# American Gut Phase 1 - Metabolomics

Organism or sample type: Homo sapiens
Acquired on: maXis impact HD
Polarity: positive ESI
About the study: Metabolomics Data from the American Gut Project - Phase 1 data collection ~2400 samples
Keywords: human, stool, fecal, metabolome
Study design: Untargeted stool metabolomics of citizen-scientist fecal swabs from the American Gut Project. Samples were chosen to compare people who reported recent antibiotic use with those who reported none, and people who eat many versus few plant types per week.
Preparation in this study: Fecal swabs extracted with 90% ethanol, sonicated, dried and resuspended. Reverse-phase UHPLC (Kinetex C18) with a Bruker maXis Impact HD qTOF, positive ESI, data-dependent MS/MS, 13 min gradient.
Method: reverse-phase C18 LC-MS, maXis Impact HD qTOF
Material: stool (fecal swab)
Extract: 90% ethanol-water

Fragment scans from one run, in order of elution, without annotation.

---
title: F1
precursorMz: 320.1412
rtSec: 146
msms:
  91.0514: 5
  130.0620: 6
  136.1158: 6
  145.0710: 5
  149.0338: 6
  168.0610: 6
  188.0640: 4
  205.1036: 11
  223.0474: 5
  229.1961: 8
  261.1299: 88
  262.1372: 14
  265.1486: 4
  278.0432: 6
  301.0897: 5
  318.2264: 4
  318.2840: 6
  320.1393: 100

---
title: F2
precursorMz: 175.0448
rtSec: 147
msms:
  80.0014: 1
  86.0961: 2
  89.0092: 1
  98.0156: 1
  100.0256: 1
  107.0160: 1
  108.0312: 1
  113.0345: 2
  114.9695: 2
  115.0072: 2
  117.0397: 2
  120.0271: 2
  120.1077: 1
  122.0415: 1
  124.0265: 4
  126.0430: 4
  127.0095: 1
  130.0598: 1
  132.9816: 2
  133.0325: 8
  134.0304: 1
  134.0430: 1
  141.0479: 2
  142.0552: 1
  146.0421: 26
  155.0470: 20
  159.0358: 1
  175.0450: 100

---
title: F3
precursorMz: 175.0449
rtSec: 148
msms:
  92.9039: 1
  97.9746: 1
  98.0133: 2
  98.1304: 1
  103.0419: 2
  104.0321: 1
  110.9105: 1
  115.0054: 3
  117.0379: 4
  120.0265: 1
  126.0451: 7
  129.0921: 1
  132.9824: 2
  133.0345: 4
  134.0290: 1
  137.0376: 1
  138.0489: 1
  142.0385: 1
  146.0419: 19
  147.0400: 2
  151.0261: 3
  155.0467: 17
  156.9620: 1
  159.0314: 1
  163.0261: 1
  163.0442: 1
  170.0517: 1
  175.0450: 100

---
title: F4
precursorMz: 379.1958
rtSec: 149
msms:
  86.0942: 8
  118.0705: 7
  159.0096: 9
  162.0205: 7
  162.0396: 7
  163.0682: 7
  181.0979: 7
  211.0459: 7
  214.0926: 10
  236.0789: 7
  259.1130: 8
  275.1120: 9
  279.1343: 7
  281.1667: 12
  286.9424: 7
  304.1826: 9
  310.1201: 9
  317.1221: 7
  318.9595: 7
  319.1290: 7
  333.0262: 16
  334.9792: 7
  354.9999: 7
  358.2502: 16
  377.0454: 7
  377.1339: 17
  377.1589: 15
  379.1971: 100

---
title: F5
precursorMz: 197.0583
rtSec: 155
msms:
  104.0293: 3
  107.0192: 3
  114.9726: 3
  115.0072: 6
  117.0448: 3
  126.0437: 10
  133.0338: 7
  139.0547: 12
  142.0414: 3
  146.0412: 9
  155.0462: 18
  163.0230: 3
  168.0548: 74
  197.0583: 100

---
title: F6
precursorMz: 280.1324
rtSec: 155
msms:
  83.0619: 79
  93.0460: 56
  103.0435: 56
  119.0510: 65
  120.0835: 47
  137.0734: 63
  149.0737: 100
  163.1015: 53
  165.0730: 100
  166.0511: 56
  176.9659: 37
  191.0930: 91
  218.0198: 49
  222.0357: 58
  223.0199: 77
  235.1573: 77
  236.1346: 49
  239.0261: 51
  243.1401: 49
  248.9392: 60
  263.0898: 40

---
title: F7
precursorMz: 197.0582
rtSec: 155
msms:
  104.0327: 2
  111.0186: 1
  117.0389: 1
  120.0249: 2
  124.0286: 1
  126.0450: 5
  133.0348: 1
  137.0370: 1
  139.0529: 13
  140.0832: 2
  145.0180: 3
  146.0424: 20
  148.0564: 6
  151.0272: 2
  155.0496: 11
  158.1002: 2
  159.0483: 3
  163.0309: 2
  167.9208: 2
  168.0552: 41
  169.0559: 1
  180.1084: 1
  181.0321: 1
  193.9838: 2
  197.0582: 100

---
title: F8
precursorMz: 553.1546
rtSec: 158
msms:
  133.0662: 9
  177.1404: 7
  212.1397: 6
  217.9800: 7
  229.1273: 7
  240.0969: 11
  248.9795: 7
  268.9983: 8
  273.0089: 10
  279.1304: 6
  283.1118: 6
  287.0178: 7
  296.9930: 10
  315.0187: 7
  326.2064: 9
  336.6787: 7
  362.1852: 9
  370.8657: 11
  391.2140: 7
  414.2119: 7
  426.2364: 11
  439.6682: 10
  441.0932: 7
  473.1987: 100
  475.1898: 7
  493.1695: 7
  506.0290: 8
  553.1472: 62

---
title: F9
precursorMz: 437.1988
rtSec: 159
msms:
  83.0870: 4
  103.0364: 5
  125.0952: 3
  172.0267: 4
  191.0407: 4
  203.1048: 4
  214.1658: 3
  216.0631: 3
  219.0214: 5
  231.0926: 5
  234.0732: 5
  265.1170: 3
  307.0846: 5
  310.9384: 6
  322.0209: 5
  329.1428: 4
  350.0645: 3
  364.8819: 4
  374.0241: 3
  375.8424: 5
  379.1922: 13
  391.8508: 5
  407.1740: 4
  421.1666: 4
  434.2138: 4
  435.1835: 6
  435.2514: 3
  437.1994: 100

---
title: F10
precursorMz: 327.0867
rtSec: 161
msms:
  121.0703: 7
  128.0660: 8
  136.0724: 16
  147.0688: 6
  162.0645: 5
  166.0798: 9
  167.0233: 8
  169.1313: 7
  182.0509: 100
  183.0476: 6
  183.0984: 5
  192.1061: 8
  193.0125: 5
  197.1299: 5
  208.0303: 51
  215.1038: 6
  215.1384: 33
  215.9071: 8
  228.1017: 6
  229.1556: 20
  230.0770: 7
  265.0912: 7
  265.1251: 6
  267.1285: 7
  270.1193: 5
  283.1195: 5
  315.1819: 7
  315.9899: 6

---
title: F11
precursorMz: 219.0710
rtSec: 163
msms:
  88.9883: 1
  104.0337: 1
  117.0397: 1
  120.0218: 1
  121.0284: 2
  126.0431: 2
  133.0187: 3
  133.0316: 3
  139.0530: 5
  145.0182: 2
  146.0415: 14
  148.0584: 6
  152.0618: 1
  155.0492: 10
  159.0474: 7
  161.0644: 11
  162.0683: 2
  168.0553: 28
  171.0400: 1
  175.9325: 1
  177.0493: 3
  181.0630: 7
  189.0452: 1
  190.0690: 29
  195.0591: 2
  196.0708: 1
  207.0561: 4
  219.0710: 100

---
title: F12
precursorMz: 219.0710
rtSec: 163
msms:
  91.0226: 1
  113.0645: 1
  115.0082: 1
  117.0402: 3
  126.0431: 4
  133.0161: 1
  137.0355: 1
  139.0527: 11
  140.9103: 2
  145.0188: 3
  145.9724: 1
  146.0430: 16
  148.0151: 1
  148.0572: 1
  149.0551: 1
  155.0465: 6
  159.0304: 1
  159.0574: 2
  159.0858: 1
  160.0517: 1
  161.0650: 15
  168.0534: 17
  177.0426: 2
  181.0408: 2
  181.0608: 4
  190.0687: 33
  207.0565: 2
  219.0712: 100

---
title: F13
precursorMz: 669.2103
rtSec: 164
msms:
  87.0447: 4
  103.0385: 13
  116.0272: 3
  147.0653: 8
  156.0123: 53
  158.0108: 4
  191.0884: 4
  235.1195: 6
  271.0322: 100
  272.0344: 10
  273.0282: 7
  353.1804: 13
  399.1877: 68
  400.1887: 8

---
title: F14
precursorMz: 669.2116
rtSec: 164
msms:
  103.0406: 20
  147.0625: 3
  156.0118: 63
  163.0981: 4
  235.1133: 4
  247.0519: 4
  271.0321: 100
  272.0327: 15
  273.0299: 13
  279.1441: 4
  353.1855: 16
  354.1869: 3
  399.1866: 52
  400.1824: 13

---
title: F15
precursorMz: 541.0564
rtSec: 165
msms:
  108.0459: 3
  156.0112: 48
  157.0144: 4
  271.0316: 100
  272.0350: 11
  273.0294: 9

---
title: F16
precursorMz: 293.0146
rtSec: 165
msms:
  115.0584: 6
  123.1187: 12
  137.0583: 9
  148.0764: 7
  160.0788: 9
  170.1001: 5
  189.0860: 8
  193.1422: 8
  238.1172: 6
  250.9993: 7
  253.1862: 5
  265.0913: 6
  268.9590: 6
  272.1591: 5
  277.0967: 16
  291.1098: 6
  293.0133: 100

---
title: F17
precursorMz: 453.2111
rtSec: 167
msms:
  86.0970: 7
  103.0692: 5
  121.0884: 6
  139.0812: 6
  148.1134: 5
  178.0537: 5
  187.0901: 7
  187.1145: 6
  189.1399: 5
  198.1519: 6
  204.9846: 5
  219.0845: 5
  225.1189: 5
  255.1309: 7
  264.0801: 5
  275.0986: 5
  280.1456: 7
  283.2710: 5
  303.2337: 5
  310.1237: 9
  359.1027: 5
  387.0836: 5
  393.1685: 5
  393.2153: 6
  405.0845: 8
  451.1230: 7
  451.2145: 100
  453.2124: 61

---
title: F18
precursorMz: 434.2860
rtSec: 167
msms:
  89.0598: 29
  133.0856: 35
  134.0922: 4
  177.1122: 18
  221.1399: 7
  265.1624: 4
  327.1968: 4
  371.2298: 5
  415.2535: 100
  416.2582: 18
  417.2599: 7
  432.2834: 22

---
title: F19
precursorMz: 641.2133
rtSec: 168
msms:
  110.1019: 12
  136.0763: 8
  141.0693: 10
  160.0972: 9
  161.1325: 9
  184.9928: 12
  249.2251: 12
  271.1519: 9
  301.0096: 16
  337.1738: 13
  379.1316: 8
  386.0571: 8
  399.9570: 8
  486.8001: 8
  496.0241: 8
  515.2386: 9
  539.2656: 8
  548.2754: 9
  561.2467: 100
  562.2579: 25
  565.1500: 11
  566.9973: 10
  578.2333: 11
  603.0356: 16
  623.2028: 9
  624.2928: 8
  639.2751: 25
  641.2070: 56

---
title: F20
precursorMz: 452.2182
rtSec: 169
msms:
  120.0823: 4
  129.1019: 4
  152.0724: 4
  176.0986: 4
  183.1047: 4
  184.1011: 3
  197.1260: 5
  202.0472: 4
  206.0822: 3
  229.0842: 4
  233.1247: 3
  243.0773: 6
  245.1261: 3
  249.1040: 6
  256.0875: 4
  260.0252: 4
  271.1393: 4
  275.1241: 3
  301.1606: 3
  307.7655: 6
  379.1836: 4
  390.8212: 4
  392.3859: 5
  393.2094: 65
  394.2091: 6
  408.1742: 4
  450.2052: 3
  452.2191: 100

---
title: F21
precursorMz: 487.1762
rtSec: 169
msms:
  87.0538: 1
  117.0141: 1
  163.0000: 1
  191.0904: 2
  207.0225: 1
  207.0522: 2
  217.1596: 1
  219.0116: 1
  219.1099: 1
  229.1034: 1
  232.9982: 1
  233.0619: 3
  241.0488: 1
  244.1268: 1
  270.1576: 1
  279.0776: 1
  366.1037: 1
  367.1350: 1
  383.2098: 1
  420.1356: 1
  429.1721: 33
  430.1768: 5
  431.1850: 1
  467.1723: 4
  484.1516: 1
  484.2239: 1
  485.1548: 2
  487.1761: 100

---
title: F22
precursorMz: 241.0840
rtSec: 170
msms:
  103.0379: 4
  124.0302: 1
  126.0458: 3
  133.0146: 4
  139.0524: 18
  145.0178: 3
  146.0415: 12
  148.0551: 3
  152.0563: 3
  155.0473: 9
  159.0507: 6
  159.1917: 1
  161.0653: 28
  163.0266: 3
  168.0545: 21
  177.0423: 3
  181.0649: 18
  183.0772: 11
  189.0455: 2
  190.0685: 18
  192.0621: 1
  195.0510: 3
  203.0748: 8
  207.0540: 3
  212.0810: 35
  218.0794: 3
  233.0645: 2
  241.0846: 100

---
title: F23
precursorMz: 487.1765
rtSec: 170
msms:
  87.0419: 1
  103.0368: 2
  120.0801: 1
  133.0073: 1
  151.0353: 1
  159.0995: 1
  169.0447: 1
  207.0476: 3
  209.0788: 1
  220.0905: 1
  243.1123: 2
  247.1319: 2
  251.1581: 1
  296.9237: 1
  328.1749: 1
  389.1798: 2
  397.2003: 1
  411.1603: 1
  429.1718: 28
  430.1748: 4
  431.1897: 2
  440.1831: 1
  443.1815: 2
  443.2112: 3
  467.1653: 3
  468.1796: 3
  484.1803: 5
  487.1765: 100

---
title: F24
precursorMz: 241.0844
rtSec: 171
msms:
  115.0075: 4
  116.0320: 2
  133.0885: 2
  139.0513: 14
  146.0434: 11
  153.0647: 2
  154.0598: 4
  159.0487: 16
  160.0573: 2
  161.0647: 19
  162.0577: 2
  163.0265: 4
  168.0563: 30
  170.0794: 2
  174.0724: 2
  177.0458: 7
  181.0630: 17
  183.0766: 6
  190.0684: 25
  195.0455: 3
  198.0750: 3
  199.0520: 2
  203.0763: 19
  212.0805: 19
  213.0846: 3
  218.0813: 5
  233.0737: 3
  241.0847: 100

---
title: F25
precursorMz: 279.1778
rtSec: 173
msms:
  85.9147: 5
  86.0965: 100
  87.1005: 10
  109.0661: 5
  116.0704: 4
  121.0645: 5
  133.0900: 3
  151.0779: 4
  152.0679: 6
  161.1496: 5
  166.0874: 14
  167.0929: 4
  171.0783: 5
  192.1092: 3
  195.0233: 4
  197.9957: 3
  203.0657: 4
  205.0282: 4
  213.0584: 5
  213.0795: 4
  217.1457: 6
  229.1488: 4
  230.0253: 3
  237.0057: 4
  246.9663: 6
  257.1029: 6
  262.0517: 4
  270.1852: 4

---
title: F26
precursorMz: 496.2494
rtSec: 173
msms:
  118.0867: 12
  130.0684: 13
  162.0972: 12
  175.1449: 12
  202.1288: 17
  209.1014: 14
  224.0472: 12
  263.1060: 14
  279.1250: 13
  304.2594: 14
  329.0282: 13
  344.9978: 13
  345.1606: 17
  347.0489: 43
  352.2530: 12
  356.1382: 15
  363.1572: 12
  375.1653: 12
  391.0907: 14
  401.0747: 16
  407.1808: 24
  407.2134: 18
  408.1499: 12
  437.2408: 74
  438.2417: 20
  493.2331: 13
  494.2228: 58
  496.2426: 100

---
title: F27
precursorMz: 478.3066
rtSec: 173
msms:
  89.0607: 53
  90.0635: 3
  131.0742: 3
  133.0865: 60
  134.0899: 7
  177.1131: 19
  221.1401: 14
  265.1660: 3
  309.2044: 4
  327.2056: 5
  371.2320: 3
  459.2803: 100
  460.2833: 22
  461.2861: 5
  476.3051: 56

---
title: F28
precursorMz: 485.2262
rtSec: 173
msms:
  167.0831: 4
  197.1293: 4
  307.1152: 4
  405.2121: 4
  423.2316: 27
  424.2333: 8
  437.0178: 4
  467.2262: 9
  482.1928: 5
  482.2658: 100
  483.1691: 4
  483.2684: 24

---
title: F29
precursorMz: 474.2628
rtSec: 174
msms:
  86.0995: 3
  87.0462: 7
  89.0595: 52
  90.0631: 5
  91.0643: 4
  103.0370: 17
  106.0602: 5
  107.0705: 3
  131.0690: 5
  133.0867: 67
  134.0915: 6
  175.0990: 3
  177.1145: 17
  185.0600: 4
  213.1537: 4
  219.1238: 4
  221.1394: 10
  229.1597: 4
  230.0737: 4
  232.9796: 4
  265.1636: 5
  286.1339: 3
  360.1540: 4
  404.8562: 4
  445.2450: 4
  459.2781: 100
  460.2783: 17
  472.2374: 4

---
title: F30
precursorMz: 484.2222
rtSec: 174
msms:
  103.0385: 14
  147.0658: 4
  191.0938: 5
  235.1191: 8
  279.1508: 3
  363.2085: 3
  481.2630: 100
  482.2636: 42
  484.2243: 5

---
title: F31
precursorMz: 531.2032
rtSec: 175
msms:
  103.0395: 1
  114.0928: 1
  151.0346: 1
  195.0640: 1
  211.0813: 1
  237.0703: 1
  239.0910: 1
  305.8585: 1
  349.0831: 1
  371.1748: 1
  405.2070: 1
  429.1758: 1
  473.1972: 24
  474.2012: 5
  475.2070: 1
  475.2590: 1
  476.2291: 1
  487.2302: 1
  488.2164: 1
  488.2677: 1
  491.0654: 1
  511.1971: 3
  528.1828: 2
  531.2025: 100

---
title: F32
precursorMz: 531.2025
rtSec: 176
msms:
  103.0379: 1
  221.0750: 1
  233.0631: 1
  239.0864: 1
  277.0853: 1
  405.2125: 1
  423.6594: 1
  429.1766: 1
  465.8386: 1
  473.1972: 32
  474.2013: 10
  475.1957: 2
  487.2118: 1
  511.1956: 2
  529.2043: 1
  531.2036: 100

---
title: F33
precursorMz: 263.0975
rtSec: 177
msms:
  115.0068: 4
  121.0432: 2
  124.9956: 2
  126.0419: 3
  133.0357: 5
  139.0503: 7
  146.0426: 22
  148.0575: 2
  155.0479: 2
  159.0487: 13
  161.0659: 12
  163.0223: 2
  168.0553: 23
  177.0558: 2
  181.0619: 9
  183.0773: 2
  189.0434: 4
  190.0713: 3
  191.0624: 2
  203.0727: 9
  205.0916: 4
  212.0815: 5
  213.0873: 3
  221.0655: 3
  225.0901: 16
  234.0935: 8
  240.0930: 8
  263.0982: 100

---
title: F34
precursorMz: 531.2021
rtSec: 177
msms:
  191.0905: 1
  245.1460: 1
  269.9411: 1
  280.7750: 1
  286.1575: 1
  317.1449: 1
  323.0407: 1
  326.1736: 1
  341.1227: 1
  366.0196: 1
  366.0746: 1
  368.2380: 1
  393.9393: 1
  455.1851: 3
  473.1985: 29
  474.2013: 8
  489.1857: 2
  503.5037: 1
  528.1995: 1
  529.1944: 2
  531.2035: 100

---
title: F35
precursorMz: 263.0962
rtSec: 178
msms:
  130.0368: 9
  133.0325: 9
  137.0319: 7
  139.0568: 8
  146.0409: 14
  148.1180: 5
  154.9802: 7
  159.0497: 22
  161.0625: 7
  168.0559: 61
  176.0690: 7
  177.0467: 10
  181.0421: 9
  181.0648: 19
  182.0673: 8
  183.0796: 21
  190.0638: 7
  203.0743: 19
  206.0947: 5
  210.1151: 10
  212.0829: 12
  214.0803: 7
  225.0989: 10
  233.0697: 15
  234.0964: 12
  240.0928: 13
  251.0818: 6
  263.0990: 100

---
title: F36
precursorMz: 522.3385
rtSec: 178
msms:
  89.0600: 42
  133.0868: 44
  134.0892: 6
  177.1134: 19
  221.1406: 9
  265.1636: 6
  415.2571: 5
  503.3070: 100
  504.3098: 26
  505.3120: 4
  520.3327: 95
  522.3353: 5

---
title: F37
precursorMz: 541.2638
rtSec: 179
msms:
  105.0698: 5
  180.0889: 5
  221.1163: 4
  227.0512: 5
  229.0050: 6
  230.1116: 7
  237.0618: 4
  244.1311: 7
  255.0657: 6
  291.0623: 5
  300.1233: 5
  302.1635: 8
  343.0960: 4
  347.0481: 6
  347.0966: 4
  358.2029: 5
  363.1344: 5
  380.6966: 6
  404.0409: 4
  407.1443: 5
  428.2059: 5
  447.0600: 5
  451.2115: 10
  452.2316: 6
  481.2646: 11
  537.2256: 5
  539.2648: 100
  541.2661: 58

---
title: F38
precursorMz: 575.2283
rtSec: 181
msms:
  103.0383: 2
  143.0469: 1
  235.0624: 1
  283.1094: 1
  287.0232: 1
  304.0851: 2
  318.0635: 1
  440.1168: 1
  449.2363: 1
  455.1016: 1
  507.4230: 1
  512.2730: 1
  517.2240: 22
  518.2247: 4
  519.2215: 1
  531.2427: 3
  555.2283: 2
  555.2757: 1
  572.2195: 2
  573.2147: 1
  575.2281: 100

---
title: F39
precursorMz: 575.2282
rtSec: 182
msms:
  88.0545: 1
  89.0517: 1
  103.0407: 1
  135.0225: 1
  241.1089: 1
  265.0933: 1
  283.1207: 1
  305.0815: 1
  325.1270: 1
  327.1359: 1
  415.1886: 1
  497.6730: 1
  517.1711: 1
  517.2231: 27
  517.9158: 1
  518.2304: 8
  519.2266: 1
  555.2435: 2
  571.3207: 1
  572.2148: 2
  572.3176: 1
  573.3215: 1
  575.2281: 100

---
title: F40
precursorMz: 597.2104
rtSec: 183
msms:
  81.0688: 5
  177.0455: 6
  195.0665: 8
  199.9761: 4
  219.1131: 5
  253.0661: 4
  275.0491: 12
  279.0809: 8
  283.1210: 5
  297.0941: 5
  298.1740: 5
  304.0793: 4
  323.1064: 4
  377.0451: 5
  378.4394: 6
  379.2451: 5
  411.1629: 8
  416.8581: 6
  425.2248: 5
  448.0696: 6
  459.9975: 5
  499.2082: 7
  511.1323: 4
  547.0939: 5
  548.4104: 5
  558.0074: 4
  593.2031: 6
  597.2117: 100

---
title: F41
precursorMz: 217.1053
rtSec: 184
msms:
  128.0651: 10
  137.1021: 9
  145.1008: 9
  150.0040: 7
  165.0883: 5
  170.1565: 5
  183.0980: 7
  191.0204: 6
  194.9908: 14
  199.1364: 7
  201.1131: 14
  217.1055: 100

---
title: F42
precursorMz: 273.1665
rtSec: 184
msms:
  89.0537: 6
  117.0998: 7
  131.0866: 6
  133.0867: 7
  146.0387: 11
  152.1489: 7
  183.0917: 7
  188.9676: 5
  199.0746: 6
  199.1313: 6
  205.0330: 6
  221.1597: 8
  236.1451: 7
  254.2453: 4
  255.1613: 5
  261.0482: 5
  271.2814: 8
  273.1667: 100

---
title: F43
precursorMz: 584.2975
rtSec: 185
msms:
  137.0600: 4
  143.0684: 4
  158.1097: 4
  192.8909: 5
  193.0895: 5
  197.1235: 4
  199.1776: 4
  217.0892: 4
  229.1078: 4
  229.1542: 4
  243.1308: 4
  296.1591: 4
  311.1202: 5
  313.0842: 4
  357.1593: 4
  425.2681: 7
  485.7403: 4
  495.2399: 9
  504.4963: 5
  525.2894: 58
  526.2462: 6
  526.2979: 6
  532.8481: 4
  534.9592: 4
  581.2795: 7
  581.3335: 5
  582.2635: 8
  584.2971: 100

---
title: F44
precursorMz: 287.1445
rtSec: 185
msms:
  125.0721: 4
  125.1005: 6
  125.9675: 4
  133.0013: 5
  133.0186: 5
  139.0063: 4
  139.0565: 4
  157.0166: 3
  160.9917: 5
  170.1054: 6
  183.1905: 6
  193.1033: 3
  195.0832: 4
  197.0119: 4
  200.0403: 3
  206.8891: 4
  215.1267: 20
  216.1273: 5
  220.0160: 4
  225.1781: 4
  243.1500: 4
  245.1301: 4
  251.0781: 4
  285.0835: 4
  287.1462: 100

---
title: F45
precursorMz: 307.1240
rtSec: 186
msms:
  103.0403: 7
  118.0529: 3
  133.0176: 4
  145.0143: 3
  146.0407: 14
  159.0347: 5
  159.0512: 7
  163.0293: 4
  168.0553: 16
  174.0753: 3
  181.0624: 12
  183.0768: 4
  189.0442: 6
  203.0763: 13
  207.0663: 5
  225.0906: 12
  227.1035: 6
  233.0738: 4
  234.0936: 4
  247.0997: 16
  256.1062: 13
  265.0950: 3
  269.1151: 11
  277.0981: 3
  278.1187: 3
  284.1230: 9
  305.1564: 8
  307.1254: 100

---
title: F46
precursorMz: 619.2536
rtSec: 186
msms:
  227.9280: 11
  229.9224: 9
  243.9414: 9
  245.9377: 30
  246.9233: 10
  247.9344: 12
  248.9187: 9
  267.9421: 11
  269.9390: 14
  274.9333: 8
  285.9512: 8
  287.9457: 8
  289.9429: 16
  290.9284: 11
  311.9466: 9
  329.9601: 11
  331.9539: 19
  351.9615: 19
  393.9698: 22
  413.9765: 19
  415.9742: 9
  455.9881: 18
  475.9942: 15
  477.9882: 18
  540.0079: 52
  558.0194: 21
  561.2494: 23
  619.2550: 100

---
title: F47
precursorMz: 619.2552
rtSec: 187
msms:
  212.9160: 8
  227.9270: 12
  229.9256: 12
  243.9414: 12
  245.9376: 18
  246.9210: 9
  247.9339: 15
  267.9418: 13
  269.9374: 9
  274.9322: 10
  287.9481: 14
  289.9443: 14
  290.9284: 14
  291.9378: 9
  309.9496: 9
  331.9545: 19
  351.9598: 13
  393.9735: 21
  411.9820: 9
  413.9769: 18
  415.9724: 11
  455.9893: 18
  475.9934: 28
  477.9917: 28
  540.0065: 66
  558.0171: 26
  561.2495: 25
  619.2543: 100

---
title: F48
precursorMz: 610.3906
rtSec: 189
msms:
  87.0455: 4
  89.0607: 20
  133.0859: 22
  177.1131: 15
  221.1367: 4
  591.3576: 42
  592.3626: 12
  593.3560: 3
  608.3856: 100
  610.3853: 8

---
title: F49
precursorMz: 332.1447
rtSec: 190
msms:
  90.0600: 2
  102.0689: 2
  103.0416: 2
  155.1068: 2
  157.0942: 1
  163.0254: 2
  170.1043: 2
  177.1168: 1
  181.0632: 2
  189.0511: 2
  189.0790: 1
  189.1379: 3
  197.0560: 2
  197.0874: 2
  204.0744: 3
  218.1176: 1
  223.0412: 2
  226.0930: 1
  227.1395: 1
  227.2041: 1
  233.0719: 1
  239.1634: 1
  249.1006: 2
  259.0957: 1
  273.0553: 2
  303.1266: 2
  330.1346: 10
  332.1451: 100

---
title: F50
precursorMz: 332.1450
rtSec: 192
msms:
  89.0611: 2
  99.0814: 2
  103.0432: 7
  104.0428: 2
  135.0842: 2
  143.0719: 2
  147.0157: 2
  166.0942: 2
  168.0549: 2
  180.1065: 2
  182.0699: 2
  191.0372: 2
  196.0902: 3
  196.1270: 2
  197.0317: 2
  221.0706: 2
  233.0495: 2
  241.0454: 2
  267.9149: 3
  271.0248: 2
  271.1356: 2
  272.0899: 2
  279.0927: 2
  306.1112: 2
  314.1316: 2
  315.1050: 4
  330.1555: 2
  332.1459: 100

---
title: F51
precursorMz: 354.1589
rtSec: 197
msms:
  83.0476: 2
  89.0617: 2
  102.0549: 3
  103.0400: 2
  121.0659: 2
  125.0766: 2
  127.0386: 5
  128.0660: 4
  132.9537: 2
  133.0834: 2
  152.0679: 2
  161.1085: 2
  168.0531: 3
  178.1138: 2
  182.0653: 4
  210.1526: 2
  213.1323: 2
  225.0905: 2
  250.0173: 2
  288.1961: 2
  293.1488: 2
  308.1591: 3
  314.1497: 2
  314.9784: 2
  338.0004: 2
  340.2031: 2
  352.1554: 2
  354.1587: 100
